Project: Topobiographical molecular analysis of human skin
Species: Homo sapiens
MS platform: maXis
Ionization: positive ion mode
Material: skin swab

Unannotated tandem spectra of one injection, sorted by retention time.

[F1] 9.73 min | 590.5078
strong (>30%): 283.262 284.268
medium (5-30%): 97.097 133.080 141.111 199.169 226.945 227.198 249.157 255.228 259.182 285.271 296.260 352.033 365.132 389.321 415.252 571.533 573.516 573.561 587.547 588.550

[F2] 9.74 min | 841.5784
strong (>30%): 115.109 838.634 839.135 839.640
medium (5-30%): 117.090 173.153 174.156 175.130 231.194 233.173 251.185 269.248 337.110 365.132 456.333 497.324 796.545 838.352 838.424 838.797 839.527 839.576

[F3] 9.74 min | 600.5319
strong (>30%): 253.217 255.232 281.247 282.251 283.263 365.137 583.524
medium (5-30%): 256.233 261.110 262.114 267.231 269.249 284.263 309.278 329.309 347.309 359.285 366.136 375.343 584.535 585.543 598.451

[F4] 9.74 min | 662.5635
strong (>30%): 283.261 284.264 309.279 310.285 311.296 660.580
medium (5-30%): 115.108 227.197 228.201 231.190 249.182 255.229 256.234 269.252 281.245 291.237 299.251 347.280 359.763 365.135 572.923 659.604

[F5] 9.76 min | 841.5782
strong (>30%): 838.635 839.137 839.641
medium (5-30%): 109.101 115.112 117.091 173.154 175.128 231.192 233.169 289.236 291.214 337.103 485.337 838.057 839.726
weak (<5%): 134.114 185.144 201.085 256.232 258.158 698.667

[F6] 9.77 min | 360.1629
strong (>30%): 163.074
medium (5-30%): 105.033 164.077
weak (<5%): 106.036 107.961 149.060 158.968 165.081 175.950 297.173 358.342

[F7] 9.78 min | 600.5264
strong (>30%): 253.215 255.229 281.245 283.261 365.133
medium (5-30%): 95.084 243.173 254.220 256.237 261.108 267.229 269.249 279.193 297.281 309.277 327.764 329.304 366.137 583.529 585.542 586.562 598.456

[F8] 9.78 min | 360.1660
strong (>30%): 105.032 163.074
medium (5-30%): 106.035 164.075
weak (<5%): 137.094 148.956 162.877 165.085 166.082 206.894 226.958 261.221 293.044 293.215 297.208 343.248

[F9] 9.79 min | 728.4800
strong (>30%): 725.028 725.531 726.031
medium (5-30%): 115.110 173.152 337.100 726.534
weak (<5%): 174.157 185.132 243.173 272.194 272.705 309.277 330.244 338.112 387.276 430.280 623.417 717.017 724.528 724.819 725.638

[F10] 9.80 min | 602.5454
strong (>30%): 253.214 255.229 283.260 365.133
medium (5-30%): 135.115 159.139 173.152 226.950 254.218 256.229 267.231 269.248 281.246 282.243 284.260 295.262 311.292 347.306 366.132 583.518 584.539 585.542

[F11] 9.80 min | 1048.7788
strong (>30%): 309.277
medium (5-30%): 93.072 107.968 135.120 233.074 245.149 296.916 305.171 310.281 335.301 369.790 386.788 446.969 448.972 689.354 737.482 737.615 843.573 910.788 924.616 1045.283 1045.806

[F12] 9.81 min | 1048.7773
strong (>30%): 309.276 310.279
medium (5-30%): 99.042 107.085 121.100 129.988 133.978 225.112 226.092 231.057 237.052 260.816 312.283 317.009 327.253 365.132 369.229 493.124 909.493 915.661 1045.717 1045.785

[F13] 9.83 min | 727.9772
strong (>30%): 725.030 725.532 726.032
medium (5-30%): 724.050
weak (<5%): 115.109 117.090 141.114 173.151 175.131 214.156 231.197 243.179 330.232 337.102 338.104 369.263 371.242 429.284 485.344 716.515 724.562 725.419

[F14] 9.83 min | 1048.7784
strong (>30%): 309.277
medium (5-30%): 111.112 193.192 211.094 220.126 222.101 233.157 261.105 271.173 305.032 310.276 311.281 312.343 365.120 367.139 483.389 840.724 881.738 922.334 1046.735 1046.804
weak (<5%): 1045.833

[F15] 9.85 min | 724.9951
strong (>30%): 722.550 723.054
medium (5-30%): 115.111 117.090 173.151 231.197 381.107 714.537
weak (<5%): 115.076 174.152 175.131 233.175 269.714 272.194 298.734 313.194 337.106 347.276 365.134 714.035 715.045 717.015

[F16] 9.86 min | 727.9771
strong (>30%): 725.028 725.530 726.031
medium (5-30%): 115.110 231.195 337.096 365.136 716.518 724.054 724.562
weak (<5%): 117.087 173.153 309.277 382.111 429.285 505.334 661.444 679.460 717.021 717.502 720.059 726.411

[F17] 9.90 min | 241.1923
strong (>30%): 96.936 105.034 163.074 200.967 201.972
medium (5-30%): 126.125 156.886 164.990 167.183 174.900 178.999 183.043 185.120 192.910 199.108 202.894 221.092 225.910 233.931 237.962 238.939

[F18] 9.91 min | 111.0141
strong (>30%): 98.013 100.012 101.011
medium (5-30%): 91.010 97.949 98.958 99.964 100.052 109.018

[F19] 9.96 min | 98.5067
strong (>30%): 89.007 90.009

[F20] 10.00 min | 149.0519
strong (>30%): 105.032 128.949 130.964
medium (5-30%): 90.904 103.949 106.036 106.072 106.989 107.962 111.973 112.956 113.964 116.970 118.964 124.994 126.974 129.934 129.950 130.007 131.977 132.002 140.947

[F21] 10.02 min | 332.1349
strong (>30%): 149.052
medium (5-30%): 105.028 150.056 280.852
weak (<5%): 130.977 148.949 151.052 152.955 164.962 180.965 181.045 191.171 204.884 209.105 214.906 215.969 218.853 251.843 261.937 265.890 272.856 315.196

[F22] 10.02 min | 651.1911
strong (>30%): 337.088
medium (5-30%): 228.742 338.092 365.118 443.021 466.751 504.193 508.116
weak (<5%): 197.015 219.103 248.898 330.972 339.101 352.081 435.077 518.942 520.968 596.119
